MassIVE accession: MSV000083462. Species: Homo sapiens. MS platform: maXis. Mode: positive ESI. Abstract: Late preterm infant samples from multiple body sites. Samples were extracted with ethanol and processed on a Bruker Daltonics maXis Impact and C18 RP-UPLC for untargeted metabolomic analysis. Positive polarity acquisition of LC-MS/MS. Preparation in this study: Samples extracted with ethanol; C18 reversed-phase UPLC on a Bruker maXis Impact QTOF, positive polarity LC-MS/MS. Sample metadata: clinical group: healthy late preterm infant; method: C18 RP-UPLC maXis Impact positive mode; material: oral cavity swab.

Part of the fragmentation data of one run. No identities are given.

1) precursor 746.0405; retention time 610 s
MZ 81.0307, h 9
MZ 99.0810, h 24
MZ 115.0756, h 13
MZ 117.0916, h 23
MZ 157.1232, h 100
MZ 158.1262, h 9
MZ 175.1330, h 15
MZ 177.1200, h 11
MZ 206.1401, h 21
MZ 215.1665, h 28
MZ 233.1762, h 13
MZ 273.2071, h 12
MZ 371.2423, h 15
MZ 389.2511, h 10
MZ 429.2827, h 10
MZ 447.2934, h 9
MZ 621.4152, h 9
MZ 737.5143, h 11

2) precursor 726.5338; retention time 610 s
MZ 87.0446, h 18
MZ 99.0816, h 22
MZ 101.0968, h 7
MZ 108.0862, h 17
MZ 115.0759, h 35
MZ 117.0917, h 100
MZ 118.0941, h 10
MZ 137.1084, h 9
MZ 157.1230, h 61
MZ 158.1284, h 6
MZ 166.1283, h 9
MZ 175.1331, h 55
MZ 176.1370, h 6
MZ 195.1497, h 5
MZ 215.1668, h 5
MZ 233.1752, h 16
MZ 505.3368, h 6
MZ 724.9974, h 7

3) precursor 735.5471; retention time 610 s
MZ 81.0311, h 10
MZ 99.0813, h 29
MZ 115.0767, h 21
MZ 117.0918, h 19
MZ 157.1234, h 100
MZ 158.1277, h 9
MZ 175.1346, h 15
MZ 177.1198, h 7
MZ 186.1254, h 7
MZ 215.1650, h 24
MZ 233.1759, h 12
MZ 295.1880, h 8
MZ 353.2345, h 7
MZ 371.2429, h 15
MZ 409.2665, h 8
MZ 429.2820, h 14
MZ 447.2957, h 7
MZ 487.3296, h 8

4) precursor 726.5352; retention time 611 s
MZ 59.0506, h 7
MZ 87.0443, h 15
MZ 99.0802, h 36
MZ 108.0858, h 28
MZ 115.0764, h 32
MZ 117.0912, h 100
MZ 118.0946, h 10
MZ 137.1083, h 10
MZ 157.1240, h 65
MZ 158.1242, h 5
MZ 159.1384, h 6
MZ 166.1290, h 12
MZ 175.1339, h 62
MZ 195.1497, h 5
MZ 233.1758, h 25
MZ 262.2571, h 5
MZ 291.2195, h 7
MZ 505.3356, h 7

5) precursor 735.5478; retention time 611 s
MZ 81.0311, h 9
MZ 99.0804, h 25
MZ 115.0758, h 12
MZ 117.0918, h 23
MZ 157.1234, h 100
MZ 158.1276, h 7
MZ 175.1342, h 15
MZ 177.1191, h 7
MZ 206.1392, h 5
MZ 215.1646, h 14
MZ 233.1759, h 11
MZ 273.2046, h 6
MZ 313.1980, h 7
MZ 353.2321, h 8
MZ 371.2423, h 15
MZ 429.2841, h 14
MZ 438.2941, h 6
MZ 487.3226, h 7

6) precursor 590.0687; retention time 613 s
MZ 117.0920, h 2
MZ 154.0585, h 2
MZ 155.0809, h 3
MZ 174.0734, h 8
MZ 175.1336, h 4
MZ 203.0946, h 7
MZ 204.0908, h 3
MZ 207.0185, h 2
MZ 209.0343, h 2
MZ 232.1158, h 3
MZ 249.0622, h 3
MZ 261.1366, h 3
MZ 389.2540, h 2
MZ 447.2943, h 6
MZ 481.2321, h 2
MZ 505.3367, h 2
MZ 563.3785, h 3
MZ 590.0688, h 100

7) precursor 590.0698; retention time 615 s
MZ 117.0918, h 3
MZ 174.0732, h 6
MZ 175.1333, h 2
MZ 203.0941, h 5
MZ 209.0341, h 3
MZ 232.1146, h 4
MZ 233.1122, h 2
MZ 247.0499, h 2
MZ 249.0632, h 4
MZ 261.1344, h 2
MZ 307.1054, h 2
MZ 365.1499, h 2
MZ 389.2501, h 4
MZ 409.2690, h 2
MZ 447.2925, h 3
MZ 505.3350, h 3
MZ 563.3789, h 3
MZ 590.0681, h 100

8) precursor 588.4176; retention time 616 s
MZ 117.0915, h 31
MZ 155.0798, h 49
MZ 174.0725, h 100
MZ 175.0716, h 46
MZ 175.1347, h 43
MZ 203.0951, h 85
MZ 204.0919, h 39
MZ 232.1162, h 72
MZ 233.1133, h 35
MZ 249.0642, h 44
MZ 261.1359, h 42
MZ 313.2001, h 29
MZ 389.2532, h 81
MZ 438.2984, h 35
MZ 447.2921, h 66
MZ 467.3087, h 29
MZ 505.3364, h 34
MZ 563.3806, h 41

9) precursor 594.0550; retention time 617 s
MZ 174.0723, h 12
MZ 203.0911, h 9
MZ 209.0316, h 12
MZ 211.0268, h 7
MZ 232.1160, h 9
MZ 247.0484, h 14
MZ 249.0607, h 17
MZ 251.0584, h 6
MZ 307.1067, h 7
MZ 365.1461, h 9
MZ 423.1914, h 8
MZ 447.2926, h 9
MZ 505.3390, h 11
MZ 590.4020, h 34
MZ 590.7378, h 100
MZ 591.0751, h 53
MZ 591.4057, h 21
MZ 591.7375, h 8

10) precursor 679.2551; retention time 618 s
MZ 117.0904, h 2
MZ 337.1063, h 46
MZ 338.1093, h 10
MZ 365.0679, h 2
MZ 365.1383, h 100
MZ 366.1414, h 24
MZ 367.1415, h 4

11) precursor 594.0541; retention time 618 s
MZ 174.0734, h 9
MZ 175.0698, h 10
MZ 203.0944, h 8
MZ 207.0177, h 7
MZ 209.0336, h 9
MZ 247.0467, h 11
MZ 249.0621, h 11
MZ 305.0897, h 7
MZ 307.1051, h 8
MZ 365.1452, h 7
MZ 423.1946, h 9
MZ 505.3380, h 12
MZ 563.3738, h 14
MZ 590.0625, h 6
MZ 590.4030, h 22
MZ 590.7360, h 100
MZ 591.0704, h 43
MZ 591.4066, h 28

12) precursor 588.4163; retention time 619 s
MZ 117.0907, h 35
MZ 155.0775, h 43
MZ 161.0802, h 33
MZ 174.0740, h 80
MZ 175.1356, h 41
MZ 203.0941, h 100
MZ 204.0907, h 34
MZ 232.1157, h 83
MZ 249.0619, h 64
MZ 261.1345, h 45
MZ 351.2260, h 32
MZ 365.1456, h 43
MZ 389.2506, h 56
MZ 409.2723, h 38
MZ 447.2993, h 76
MZ 505.3388, h 49
MZ 558.0159, h 50
MZ 563.3702, h 41

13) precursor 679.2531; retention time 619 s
MZ 157.1226, h 3
MZ 243.1008, h 3
MZ 337.1067, h 50
MZ 338.1103, h 8
MZ 365.1384, h 100
MZ 366.1407, h 19
MZ 367.1484, h 2

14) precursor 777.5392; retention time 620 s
MZ 99.0802, h 2
MZ 115.0769, h 2
MZ 117.0936, h 2
MZ 157.1240, h 10
MZ 158.1297, h 1
MZ 175.1346, h 2
MZ 177.1198, h 3
MZ 206.1414, h 3
MZ 215.1658, h 3
MZ 233.1725, h 1
MZ 235.1634, h 1
MZ 273.2092, h 1
MZ 353.2331, h 2
MZ 429.2845, h 2
MZ 774.8515, h 1
MZ 775.5423, h 1
MZ 776.0274, h 1
MZ 777.5391, h 100

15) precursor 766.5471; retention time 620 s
MZ 99.0808, h 25
MZ 115.0755, h 12
MZ 117.0908, h 17
MZ 157.1236, h 100
MZ 158.1258, h 10
MZ 175.1341, h 10
MZ 177.1200, h 11
MZ 215.1662, h 23
MZ 233.1776, h 11
MZ 353.2333, h 8
MZ 371.2418, h 18
MZ 429.2834, h 14
MZ 487.3280, h 8
MZ 527.3654, h 6
MZ 763.5193, h 7
MZ 763.8637, h 12
MZ 764.1979, h 16
MZ 764.5259, h 12

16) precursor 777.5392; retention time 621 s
MZ 81.0315, h 1
MZ 99.0810, h 4
MZ 115.0757, h 2
MZ 117.0895, h 1
MZ 157.1235, h 13
MZ 158.1263, h 1
MZ 175.1349, h 1
MZ 177.1210, h 2
MZ 206.1404, h 2
MZ 215.1662, h 3
MZ 233.1738, h 1
MZ 235.1622, h 2
MZ 255.1610, h 1
MZ 264.1847, h 1
MZ 371.2423, h 2
MZ 429.2892, h 2
MZ 774.8629, h 1
MZ 777.5396, h 100

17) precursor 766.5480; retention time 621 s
MZ 99.0813, h 27
MZ 115.0761, h 14
MZ 117.0910, h 17
MZ 157.1234, h 100
MZ 158.1259, h 11
MZ 175.1348, h 11
MZ 206.1401, h 10
MZ 215.1659, h 26
MZ 233.1753, h 13
MZ 353.2308, h 7
MZ 371.2436, h 8
MZ 429.2834, h 16
MZ 487.3210, h 6
MZ 763.5198, h 10
MZ 763.8575, h 9
MZ 764.1957, h 12
MZ 764.5290, h 12
MZ 764.8665, h 8

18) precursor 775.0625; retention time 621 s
MZ 99.0806, h 17
MZ 115.0768, h 16
MZ 117.0901, h 13
MZ 157.1230, h 100
MZ 158.1278, h 14
MZ 175.1319, h 15
MZ 177.1204, h 20
MZ 206.1420, h 18
MZ 215.1665, h 17
MZ 233.1745, h 16
MZ 235.1632, h 12
MZ 264.1854, h 6
MZ 273.2087, h 14
MZ 371.2444, h 12
MZ 411.2801, h 7
MZ 429.2858, h 12
MZ 771.5334, h 9
MZ 772.0420, h 9

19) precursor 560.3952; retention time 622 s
MZ 102.0679, h 3
MZ 133.0853, h 7
MZ 337.1011, h 3
MZ 481.2647, h 3
MZ 525.2867, h 3
MZ 560.3937, h 100

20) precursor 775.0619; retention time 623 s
MZ 99.0805, h 21
MZ 115.0764, h 24
MZ 117.0915, h 16
MZ 157.1223, h 100
MZ 158.1251, h 10
MZ 175.1336, h 12
MZ 177.1190, h 20
MZ 206.1417, h 19
MZ 215.1644, h 23
MZ 233.1784, h 10
MZ 235.1601, h 10
MZ 264.1845, h 7
MZ 273.2068, h 8
MZ 331.2495, h 7
MZ 371.2438, h 15
MZ 411.2783, h 8
MZ 487.3229, h 8
MZ 772.0423, h 9

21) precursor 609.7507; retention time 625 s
MZ 117.0912, h 5
MZ 155.0793, h 2
MZ 174.0733, h 4
MZ 186.1239, h 2
MZ 203.0941, h 3
MZ 209.0331, h 2
MZ 232.1163, h 3
MZ 247.0488, h 2
MZ 249.0631, h 3
MZ 261.1386, h 2
MZ 313.1997, h 3
MZ 331.2138, h 2
MZ 365.1448, h 3
MZ 447.2960, h 4
MZ 467.3109, h 2
MZ 505.3396, h 4
MZ 563.3786, h 4
MZ 609.7503, h 100

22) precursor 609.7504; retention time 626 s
MZ 117.0922, h 4
MZ 174.0737, h 8
MZ 175.0697, h 2
MZ 175.1336, h 3
MZ 203.0938, h 5
MZ 209.0330, h 3
MZ 232.1152, h 4
MZ 247.0497, h 2
MZ 249.0654, h 5
MZ 307.1010, h 2
MZ 365.1456, h 3
MZ 380.2430, h 3
MZ 389.2526, h 5
MZ 438.2896, h 3
MZ 447.2946, h 6
MZ 505.3309, h 5
MZ 563.3787, h 4
MZ 609.7510, h 100

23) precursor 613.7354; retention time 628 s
MZ 155.0795, h 20
MZ 174.0726, h 49
MZ 175.0718, h 21
MZ 203.0936, h 27
MZ 209.0349, h 21
MZ 247.0496, h 19
MZ 249.0598, h 30
MZ 307.1081, h 20
MZ 365.1505, h 22
MZ 389.2550, h 19
MZ 423.1911, h 20
MZ 447.2949, h 20
MZ 481.2304, h 20
MZ 505.3408, h 25
MZ 563.3810, h 26
MZ 610.0836, h 48
MZ 610.4191, h 100
MZ 610.7523, h 44

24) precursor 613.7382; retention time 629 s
MZ 117.0915, h 22
MZ 174.0730, h 26
MZ 175.0706, h 18
MZ 203.0939, h 22
MZ 209.0323, h 23
MZ 232.1146, h 26
MZ 247.0475, h 15
MZ 249.0642, h 30
MZ 307.1084, h 23
MZ 365.1486, h 23
MZ 423.1884, h 18
MZ 447.2921, h 21
MZ 481.2303, h 15
MZ 505.3347, h 24
MZ 563.3789, h 26
MZ 610.0828, h 57
MZ 610.4198, h 100
MZ 610.7509, h 40

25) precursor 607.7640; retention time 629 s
MZ 99.0810, h 37
MZ 117.0906, h 34
MZ 155.0793, h 67
MZ 174.0726, h 78
MZ 175.0709, h 31
MZ 175.1347, h 33
MZ 203.0955, h 100
MZ 204.0924, h 40
MZ 232.1149, h 59
MZ 249.0650, h 32
MZ 261.1357, h 60
MZ 307.1090, h 28
MZ 365.1431, h 28
MZ 389.2507, h 36
MZ 447.2975, h 37
MZ 505.3342, h 32
MZ 539.2735, h 34
MZ 563.3766, h 29

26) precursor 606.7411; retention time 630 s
MZ 99.0821, h 25
MZ 155.0805, h 72
MZ 174.0729, h 95
MZ 175.0701, h 54
MZ 175.1335, h 48
MZ 203.0943, h 75
MZ 204.0958, h 32
MZ 232.1161, h 100
MZ 233.1121, h 42
MZ 249.0627, h 31
MZ 261.1358, h 50
MZ 262.1361, h 34
MZ 331.2101, h 28
MZ 389.2505, h 34
MZ 438.2938, h 37
MZ 447.2953, h 47
MZ 467.3094, h 26
MZ 505.3406, h 54

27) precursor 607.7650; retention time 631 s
MZ 115.0767, h 24
MZ 117.0929, h 35
MZ 155.0796, h 27
MZ 174.0728, h 100
MZ 203.0920, h 70
MZ 204.0920, h 55
MZ 232.1162, h 64
MZ 233.1133, h 39
MZ 249.0654, h 40
MZ 261.1388, h 49
MZ 307.1083, h 21
MZ 371.2426, h 22
MZ 389.2523, h 43
MZ 409.2711, h 29
MZ 438.2909, h 22
MZ 447.2951, h 30
MZ 505.3429, h 26
MZ 563.3732, h 21

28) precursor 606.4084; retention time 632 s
MZ 117.0913, h 50
MZ 155.0794, h 32
MZ 157.1221, h 28
MZ 174.0731, h 53
MZ 175.0710, h 43
MZ 203.0959, h 100
MZ 232.1140, h 62
MZ 233.1128, h 30
MZ 249.0645, h 44
MZ 261.1402, h 41
MZ 290.1598, h 32
MZ 351.2277, h 28
MZ 389.2496, h 36
MZ 409.2661, h 30
MZ 438.2823, h 27
MZ 447.2896, h 42
MZ 448.2959, h 32
MZ 505.3397, h 30

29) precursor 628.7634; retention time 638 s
MZ 115.0750, h 3
MZ 117.0917, h 7
MZ 155.0802, h 3
MZ 174.0719, h 5
MZ 175.1337, h 3
MZ 203.0953, h 5
MZ 232.1138, h 4
MZ 249.0656, h 4
MZ 331.2113, h 4
MZ 389.2493, h 6
MZ 409.2690, h 3
MZ 438.7949, h 3
MZ 447.2928, h 4
MZ 467.3105, h 3
MZ 505.3345, h 4
MZ 563.3732, h 4
MZ 621.4193, h 4
MZ 628.7645, h 100

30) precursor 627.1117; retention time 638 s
MZ 117.0911, h 10
MZ 155.0803, h 9
MZ 174.0729, h 18
MZ 175.1347, h 11
MZ 203.0934, h 10
MZ 232.1116, h 7
MZ 261.1348, h 8
MZ 380.2532, h 7
MZ 389.2497, h 11
MZ 409.2711, h 7
MZ 447.2895, h 10
MZ 505.3353, h 11
MZ 542.0129, h 10
MZ 563.3789, h 8
MZ 621.4235, h 11
MZ 623.0342, h 10
MZ 624.0341, h 100
MZ 625.0378, h 15

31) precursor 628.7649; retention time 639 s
MZ 117.0912, h 6
MZ 174.0721, h 4
MZ 175.1354, h 3
MZ 203.0936, h 3
MZ 204.0939, h 3
MZ 261.1342, h 2
MZ 313.1965, h 3
MZ 380.2495, h 3
MZ 389.2506, h 5
MZ 409.2681, h 4
MZ 438.2924, h 3
MZ 447.2939, h 5
MZ 467.3133, h 3
MZ 503.3230, h 2
MZ 505.3365, h 6
MZ 563.3774, h 3
MZ 621.4197, h 6
MZ 628.7643, h 100

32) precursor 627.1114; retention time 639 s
MZ 117.0915, h 13
MZ 155.0797, h 10
MZ 174.0736, h 14
MZ 175.1339, h 9
MZ 186.1243, h 10
MZ 203.0931, h 15
MZ 232.1142, h 15
MZ 389.2510, h 18
MZ 409.2710, h 13
MZ 438.2916, h 10
MZ 447.2964, h 21
MZ 505.3379, h 14
MZ 542.0126, h 12
MZ 563.3776, h 10
MZ 621.4280, h 16
MZ 623.0360, h 13
MZ 624.0356, h 100
MZ 625.0453, h 15

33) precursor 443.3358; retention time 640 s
MZ 179.0681, h 9
MZ 259.0338, h 5
MZ 315.0972, h 5
MZ 333.1022, h 4
MZ 389.1720, h 9
MZ 443.3376, h 100

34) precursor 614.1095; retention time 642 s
MZ 87.0447, h 58
MZ 99.0809, h 38
MZ 108.0859, h 81
MZ 115.0770, h 54
MZ 117.0916, h 100
MZ 137.1072, h 58
MZ 157.1222, h 54
MZ 166.1297, h 25
MZ 175.1339, h 86
MZ 176.1390, h 18
MZ 195.1497, h 21
MZ 233.1777, h 53
MZ 291.2167, h 20
MZ 331.2101, h 18
MZ 389.2516, h 42
MZ 447.2956, h 50
MZ 505.3407, h 47
MZ 563.3746, h 48

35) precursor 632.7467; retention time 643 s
MZ 117.0918, h 5
MZ 174.0728, h 7
MZ 203.0931, h 7
MZ 232.1160, h 6
MZ 249.0648, h 8
MZ 261.1366, h 5
MZ 307.1028, h 9
MZ 423.1895, h 4
MZ 447.2975, h 5
MZ 505.3364, h 6
MZ 563.3728, h 6
MZ 597.3165, h 5
MZ 621.4207, h 6
MZ 629.0987, h 54
MZ 629.4344, h 100
MZ 629.7670, h 56
MZ 630.0977, h 18
MZ 630.4390, h 8

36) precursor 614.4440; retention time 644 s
MZ 81.0314, h 12
MZ 87.0437, h 42
MZ 99.0815, h 23
MZ 108.0863, h 100
MZ 115.0751, h 29
MZ 117.0919, h 61
MZ 137.1083, h 28
MZ 157.1232, h 29
MZ 166.1288, h 24
MZ 175.1342, h 45
MZ 186.1250, h 13
MZ 233.1759, h 26
MZ 331.2093, h 16
MZ 389.2516, h 29
MZ 447.2917, h 42
MZ 505.3374, h 35
MZ 563.3783, h 29
MZ 564.3787, h 14

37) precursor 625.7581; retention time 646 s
MZ 331.9559, h 2
MZ 351.9614, h 2
MZ 393.9705, h 4
MZ 415.9717, h 3
MZ 447.2932, h 3
MZ 455.9870, h 4
MZ 456.9914, h 2
MZ 475.9964, h 5
MZ 477.9909, h 5
MZ 478.9938, h 3
MZ 505.3341, h 3
MZ 540.0083, h 14
MZ 541.0097, h 8
MZ 558.0210, h 5
MZ 559.0201, h 3
MZ 622.0311, h 83
MZ 623.0333, h 100
MZ 624.0366, h 16

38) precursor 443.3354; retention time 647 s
MZ 179.0707, h 7
MZ 259.0380, h 5
MZ 294.0380, h 3
MZ 315.0963, h 7
MZ 333.1112, h 4
MZ 389.1700, h 8
MZ 441.3215, h 6
MZ 443.3366, h 100

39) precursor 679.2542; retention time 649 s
MZ 337.0638, h 2
MZ 337.1055, h 52
MZ 338.1109, h 10
MZ 365.1370, h 100
MZ 366.1414, h 24

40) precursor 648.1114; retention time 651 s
MZ 117.0921, h 7
MZ 174.0713, h 5
MZ 175.0733, h 5
MZ 175.1348, h 5
MZ 203.0926, h 6
MZ 233.1765, h 5
MZ 337.1059, h 31
MZ 338.1099, h 6
MZ 380.2478, h 4
MZ 389.2536, h 6
MZ 409.2679, h 4
MZ 438.2896, h 6
MZ 447.2949, h 7
MZ 467.3107, h 5
MZ 505.3352, h 7
MZ 563.3758, h 5
MZ 621.4211, h 4
MZ 648.1107, h 100

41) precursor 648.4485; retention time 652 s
MZ 99.0801, h 4
MZ 115.0775, h 4
MZ 117.0907, h 9
MZ 175.1333, h 5
MZ 203.0904, h 4
MZ 233.1780, h 5
MZ 337.1062, h 32
MZ 338.1102, h 5
MZ 380.2504, h 5
MZ 389.2533, h 5
MZ 438.2903, h 4
MZ 447.2926, h 7
MZ 467.3120, h 4
MZ 496.3329, h 4
MZ 505.3352, h 5
MZ 525.3581, h 5
MZ 563.3774, h 7
MZ 648.4459, h 100

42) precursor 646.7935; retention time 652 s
MZ 117.0928, h 39
MZ 174.0724, h 17
MZ 175.1349, h 36
MZ 203.0955, h 29
MZ 232.1143, h 22
MZ 313.1989, h 18
MZ 331.2125, h 21
MZ 337.1058, h 100
MZ 351.2281, h 23
MZ 371.2428, h 20
MZ 389.2520, h 37
MZ 409.2693, h 23
MZ 438.2904, h 37
MZ 447.2909, h 64
MZ 467.3071, h 17
MZ 505.3367, h 31
MZ 563.3755, h 39
MZ 621.4187, h 33

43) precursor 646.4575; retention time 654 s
MZ 115.0754, h 42
MZ 117.0921, h 73
MZ 175.1332, h 43
MZ 203.0956, h 45
MZ 232.1151, h 50
MZ 337.1050, h 62
MZ 351.2268, h 38
MZ 371.2432, h 39
MZ 380.2473, h 53
MZ 389.2512, h 70
MZ 409.2693, h 48
MZ 438.2901, h 56
MZ 447.2938, h 100
MZ 467.3125, h 51
MZ 496.3309, h 49
MZ 505.3360, h 79
MZ 563.3792, h 73
MZ 621.4225, h 72

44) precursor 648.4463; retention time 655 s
MZ 117.0909, h 4
MZ 174.0736, h 3
MZ 175.1323, h 4
MZ 203.0948, h 3
MZ 232.1155, h 2
MZ 331.2109, h 3
MZ 337.1066, h 14
MZ 351.2271, h 3
MZ 380.2483, h 3
MZ 389.2515, h 5
MZ 409.2677, h 5
MZ 438.2856, h 3
MZ 447.2942, h 5
MZ 467.3102, h 4
MZ 505.3361, h 5
MZ 563.3793, h 4
MZ 621.4201, h 6
MZ 648.4459, h 100

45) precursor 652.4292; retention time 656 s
MZ 117.0914, h 11
MZ 174.0718, h 20
MZ 175.0716, h 11
MZ 203.0952, h 9
MZ 249.0599, h 13
MZ 307.1068, h 14
MZ 337.1060, h 85
MZ 338.1099, h 18
MZ 423.1891, h 11
MZ 481.2325, h 11
MZ 505.3372, h 12
MZ 563.3767, h 10
MZ 621.4168, h 13
MZ 648.4435, h 16
MZ 648.7789, h 83
MZ 649.1142, h 100
MZ 649.4501, h 53
MZ 649.7871, h 14

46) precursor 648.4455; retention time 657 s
MZ 117.0911, h 5
MZ 174.0724, h 3
MZ 175.1348, h 3
MZ 203.0950, h 3
MZ 232.1162, h 3
MZ 337.1060, h 12
MZ 371.2461, h 3
MZ 380.2488, h 3
MZ 389.2513, h 5
MZ 409.2690, h 4
MZ 438.2879, h 4
MZ 447.2932, h 7
MZ 467.3114, h 4
MZ 496.3301, h 3
MZ 505.3372, h 6
MZ 563.3764, h 5
MZ 621.4207, h 5
MZ 648.4454, h 100

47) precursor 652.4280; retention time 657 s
MZ 174.0735, h 19
MZ 209.0327, h 10
MZ 232.1152, h 11
MZ 249.0626, h 13
MZ 261.1371, h 8
MZ 307.1050, h 10
MZ 337.1065, h 63
MZ 338.1119, h 11
MZ 447.2928, h 10
MZ 505.3324, h 9
MZ 563.3773, h 11
MZ 597.3121, h 8
MZ 621.4222, h 14
MZ 648.4453, h 11
MZ 648.7796, h 89
MZ 649.1158, h 100
MZ 649.4485, h 49
MZ 649.7796, h 9

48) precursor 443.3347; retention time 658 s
MZ 179.0668, h 6
MZ 259.0409, h 4
MZ 315.0988, h 7
MZ 333.1082, h 5
MZ 389.1767, h 11
MZ 443.3367, h 100

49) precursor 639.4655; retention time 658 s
MZ 117.0910, h 68
MZ 175.1330, h 46
MZ 186.1239, h 35
MZ 233.1761, h 32
MZ 313.2001, h 45
MZ 351.2258, h 42
MZ 380.2468, h 64
MZ 389.2523, h 84
MZ 409.2694, h 59
MZ 409.7712, h 49
MZ 438.2912, h 74
MZ 447.2951, h 100
MZ 467.3120, h 66
MZ 496.3361, h 35
MZ 505.3368, h 63
MZ 554.3755, h 35
MZ 563.3766, h 41
MZ 621.4229, h 44

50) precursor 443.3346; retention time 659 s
MZ 179.0682, h 9
MZ 259.0334, h 7
MZ 315.1010, h 6
MZ 333.1127, h 7
MZ 389.1680, h 10
MZ 441.3204, h 6
MZ 443.3359, h 100

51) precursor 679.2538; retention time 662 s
MZ 337.1054, h 38
MZ 338.1107, h 8
MZ 365.1366, h 100
MZ 366.1397, h 17

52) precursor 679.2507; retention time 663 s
MZ 203.0959, h 2
MZ 337.1059, h 63
MZ 338.1078, h 10
MZ 365.0707, h 2
MZ 365.1384, h 100
MZ 366.1399, h 23
MZ 367.1472, h 3

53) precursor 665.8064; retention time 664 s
MZ 115.0762, h 44
MZ 117.0910, h 100
MZ 175.1337, h 54
MZ 203.0934, h 34
MZ 209.0333, h 35
MZ 365.1453, h 35
MZ 389.2568, h 52
MZ 409.2677, h 43
MZ 438.2906, h 44
MZ 445.2737, h 35
MZ 447.2941, h 42
MZ 467.3152, h 74
MZ 496.3221, h 46
MZ 505.3331, h 51
MZ 561.3660, h 53
MZ 612.4194, h 38
MZ 621.4171, h 38
MZ 663.4659, h 92

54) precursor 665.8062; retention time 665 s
MZ 115.0755, h 100
MZ 117.0929, h 97
MZ 175.1331, h 68
MZ 186.1242, h 64
MZ 203.0925, h 50
MZ 215.1455, h 49
MZ 232.1130, h 76
MZ 380.2487, h 51
MZ 409.2662, h 86
MZ 438.2866, h 96
MZ 445.2776, h 83
MZ 447.2938, h 69
MZ 466.2986, h 53
MZ 467.3122, h 71
MZ 505.3384, h 67
MZ 525.3513, h 55
MZ 563.3800, h 75
MZ 663.4694, h 95

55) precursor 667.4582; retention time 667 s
MZ 115.0758, h 4
MZ 117.0931, h 5
MZ 174.0722, h 3
MZ 175.1335, h 4
MZ 186.1255, h 3
MZ 233.1777, h 3
MZ 313.1974, h 3
MZ 351.2247, h 3
MZ 380.2467, h 3
MZ 389.2523, h 5
MZ 409.2693, h 4
MZ 438.2903, h 6
MZ 447.2964, h 8
MZ 496.3326, h 4
MZ 505.3386, h 6
MZ 563.3773, h 7
MZ 621.4144, h 6
MZ 667.4573, h 100

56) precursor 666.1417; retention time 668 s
MZ 117.0914, h 100
MZ 157.1245, h 45
MZ 175.1337, h 42
MZ 186.1250, h 37
MZ 313.1973, h 51
MZ 380.2471, h 67
MZ 389.2516, h 83
MZ 409.2704, h 72
MZ 438.2898, h 58
MZ 438.7874, h 40
MZ 447.2942, h 79
MZ 467.3075, h 36
MZ 496.3298, h 50
MZ 496.8344, h 34
MZ 505.3370, h 96
MZ 525.3571, h 37
MZ 563.3779, h 73
MZ 621.4191, h 71

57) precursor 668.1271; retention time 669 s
MZ 117.0899, h 8
MZ 175.1326, h 5
MZ 233.1768, h 4
MZ 313.2008, h 5
MZ 371.2430, h 4
MZ 389.2527, h 13
MZ 409.2672, h 10
MZ 409.7686, h 4
MZ 438.2917, h 8
MZ 438.7929, h 6
MZ 447.2954, h 11
MZ 467.3115, h 7
MZ 467.8091, h 4
MZ 496.3329, h 9
MZ 505.3356, h 9
MZ 563.3773, h 9
MZ 621.4206, h 8
MZ 668.1260, h 100

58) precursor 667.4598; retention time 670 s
MZ 117.0908, h 4
MZ 175.1340, h 4
MZ 232.1175, h 3
MZ 351.2272, h 3
MZ 371.2415, h 3
MZ 380.2485, h 4
MZ 389.2502, h 6
MZ 409.2686, h 6
MZ 438.2894, h 6
MZ 438.7896, h 3
MZ 447.2920, h 8
MZ 467.3111, h 5
MZ 496.3351, h 3
MZ 505.3346, h 7
MZ 525.3516, h 4
MZ 563.3757, h 7
MZ 621.4211, h 5
MZ 667.4584, h 100

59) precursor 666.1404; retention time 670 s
MZ 117.0926, h 49
MZ 186.1258, h 34
MZ 203.0947, h 35
MZ 313.2004, h 34
MZ 351.2277, h 34
MZ 380.2481, h 60
MZ 389.2530, h 75
MZ 409.2686, h 83
MZ 438.2910, h 67
MZ 447.2929, h 100
MZ 467.3099, h 57
MZ 467.8099, h 36
MZ 496.3332, h 45
MZ 496.8342, h 41
MZ 505.3368, h 61
MZ 554.3709, h 38
MZ 563.3760, h 62
MZ 621.4182, h 59

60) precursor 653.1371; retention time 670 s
MZ 87.0449, h 16
MZ 99.0808, h 6
MZ 108.0868, h 18
MZ 115.0761, h 8
MZ 117.0913, h 27
MZ 137.1078, h 15
MZ 157.1218, h 10
MZ 166.1265, h 6
MZ 175.1336, h 19
MZ 186.1244, h 5
MZ 233.1752, h 7
MZ 337.1063, h 100
MZ 338.1097, h 19
MZ 389.2563, h 11
MZ 447.2939, h 11
MZ 505.3340, h 11
MZ 563.3747, h 7
MZ 621.4322, h 5

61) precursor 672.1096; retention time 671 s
MZ 99.0801, h 9
MZ 117.0888, h 10
MZ 174.0729, h 15
MZ 175.0681, h 9
MZ 232.1160, h 9
MZ 249.0618, h 14
MZ 307.1040, h 13
MZ 365.1519, h 14
MZ 423.1909, h 15
MZ 447.2940, h 9
MZ 539.2769, h 11
MZ 563.3682, h 14
MZ 621.4172, h 17
MZ 655.3585, h 12
MZ 668.1219, h 16
MZ 668.4603, h 100
MZ 668.7940, h 73
MZ 669.1315, h 43

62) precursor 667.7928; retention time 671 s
MZ 117.0915, h 6
MZ 175.1335, h 4
MZ 186.1242, h 3
MZ 313.2000, h 3
MZ 351.2269, h 2
MZ 371.2423, h 3
MZ 380.2472, h 4
MZ 389.2513, h 5
MZ 409.2670, h 4
MZ 438.2895, h 5
MZ 438.7911, h 2
MZ 447.2954, h 6
MZ 467.3115, h 4
MZ 496.3351, h 4
MZ 505.3356, h 6
MZ 563.3784, h 5
MZ 621.4205, h 5
MZ 667.7920, h 100

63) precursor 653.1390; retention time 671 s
MZ 87.0445, h 19
MZ 99.0820, h 13
MZ 108.0865, h 21
MZ 115.0756, h 13
MZ 117.0911, h 30
MZ 137.1078, h 13
MZ 157.1219, h 11
MZ 166.1283, h 9
MZ 175.1340, h 14
MZ 195.1487, h 6
MZ 233.1777, h 13
MZ 337.1067, h 100
MZ 338.1053, h 17
MZ 389.2491, h 9
MZ 447.2932, h 16
MZ 505.3369, h 10
MZ 563.3763, h 7
MZ 621.4192, h 12

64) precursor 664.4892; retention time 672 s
MZ 117.0919, h 57
MZ 175.1344, h 57
MZ 186.1245, h 61
MZ 232.1154, h 32
MZ 313.1990, h 35
MZ 331.2131, h 33
MZ 380.2475, h 59
MZ 389.2505, h 95
MZ 409.2700, h 62
MZ 409.7690, h 34
MZ 438.2889, h 93
MZ 447.2950, h 100
MZ 448.3015, h 33
MZ 467.3092, h 58
MZ 496.3327, h 46
MZ 505.3391, h 87
MZ 563.3766, h 68
MZ 621.4203, h 84

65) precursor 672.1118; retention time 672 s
MZ 117.0911, h 12
MZ 174.0719, h 25
MZ 203.0940, h 16
MZ 232.1134, h 15
MZ 247.0485, h 16
MZ 249.0645, h 17
MZ 261.1349, h 18
MZ 305.0889, h 12
MZ 307.1046, h 16
MZ 365.1509, h 13
MZ 447.2902, h 13
MZ 539.2742, h 13
MZ 563.3774, h 21
MZ 621.4172, h 22
MZ 668.1232, h 26
MZ 668.4608, h 100
MZ 668.7968, h 91
MZ 669.1279, h 42

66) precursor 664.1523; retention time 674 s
MZ 117.0911, h 66
MZ 157.1223, h 44
MZ 175.1333, h 66
MZ 313.1990, h 43
MZ 351.2268, h 55
MZ 380.2500, h 75
MZ 389.2531, h 92
MZ 409.2696, h 94
MZ 438.2899, h 65
MZ 438.7953, h 49
MZ 447.2944, h 100
MZ 467.3109, h 92
MZ 467.8136, h 56
MZ 496.3318, h 67
MZ 505.3380, h 77
MZ 525.3525, h 47
MZ 563.3786, h 73
MZ 621.4207, h 79

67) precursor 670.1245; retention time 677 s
MZ 667.4581, h 77
MZ 667.7925, h 100
MZ 668.1279, h 62
MZ 668.4624, h 26

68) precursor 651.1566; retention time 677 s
MZ 87.0444, h 19
MZ 108.0867, h 33
MZ 115.0770, h 10
MZ 117.0922, h 25
MZ 137.1077, h 16
MZ 157.1217, h 9
MZ 166.1246, h 8
MZ 175.1334, h 25
MZ 233.1781, h 13
MZ 337.1061, h 100
MZ 338.1090, h 27
MZ 389.2551, h 8
MZ 447.2957, h 14
MZ 505.3387, h 11
MZ 563.3745, h 8
MZ 621.4261, h 6
MZ 648.1140, h 6
MZ 648.4420, h 9

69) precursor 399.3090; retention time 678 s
MZ 115.9648, h 6
MZ 147.1192, h 3
MZ 208.0387, h 3
MZ 248.0735, h 4
MZ 249.0730, h 3
MZ 264.1035, h 3
MZ 324.6530, h 4
MZ 344.6630, h 2
MZ 352.6780, h 11
MZ 353.1874, h 5
MZ 397.2911, h 6
MZ 399.3107, h 100

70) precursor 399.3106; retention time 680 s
MZ 115.9638, h 4
MZ 116.9720, h 4
MZ 117.9598, h 3
MZ 133.9741, h 4
MZ 147.1149, h 3
MZ 191.1425, h 3
MZ 208.0454, h 2
MZ 248.0731, h 4
MZ 264.1007, h 5
MZ 271.1147, h 3
MZ 324.6552, h 3
MZ 344.6683, h 3
MZ 352.6810, h 16
MZ 353.1876, h 4
MZ 353.6794, h 4
MZ 397.2955, h 2
MZ 399.3094, h 100

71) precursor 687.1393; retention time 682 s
MZ 115.0745, h 6
MZ 117.0904, h 9
MZ 175.1342, h 6
MZ 232.1136, h 4
MZ 233.1762, h 4
MZ 387.2332, h 4
MZ 389.2501, h 6
MZ 409.2682, h 5
MZ 438.2888, h 7
MZ 447.2918, h 6
MZ 467.3030, h 4
MZ 496.3330, h 6
MZ 505.3322, h 6
MZ 525.3511, h 6
MZ 563.3808, h 6
MZ 621.4146, h 6
MZ 679.4559, h 9
MZ 687.1387, h 100

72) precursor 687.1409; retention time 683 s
MZ 115.0751, h 4
MZ 117.0907, h 5
MZ 175.1338, h 5
MZ 313.2013, h 5
MZ 351.2245, h 5
MZ 380.2444, h 4
MZ 389.2493, h 6
MZ 409.2664, h 6
MZ 438.2891, h 5
MZ 447.2954, h 6
MZ 467.3092, h 4
MZ 467.8093, h 4
MZ 496.3373, h 5
MZ 525.3578, h 4
MZ 563.3822, h 6
MZ 621.4267, h 4
MZ 679.4592, h 5
MZ 687.1392, h 100

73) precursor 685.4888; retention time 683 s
MZ 117.0920, h 59
MZ 175.1347, h 61
MZ 331.2132, h 48
MZ 380.2472, h 50
MZ 380.7572, h 46
MZ 389.2484, h 62
MZ 409.2692, h 89
MZ 438.2853, h 52
MZ 447.2924, h 100
MZ 467.3115, h 56
MZ 467.8108, h 40
MZ 496.3285, h 60
MZ 505.3299, h 75
MZ 525.3557, h 49
MZ 525.8586, h 45
MZ 563.3770, h 45
MZ 621.4240, h 89
MZ 679.4610, h 79

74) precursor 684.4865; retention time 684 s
MZ 115.0760, h 61
MZ 117.0919, h 100
MZ 175.1347, h 91
MZ 233.1747, h 36
MZ 313.2013, h 51
MZ 389.2529, h 68
MZ 409.2656, h 51
MZ 438.2900, h 62
MZ 438.7928, h 42
MZ 447.2984, h 88
MZ 467.3105, h 75
MZ 496.3310, h 76
MZ 505.3377, h 53
MZ 525.3587, h 56
MZ 563.3802, h 76
MZ 583.3917, h 35
MZ 621.4190, h 88
MZ 679.4664, h 70
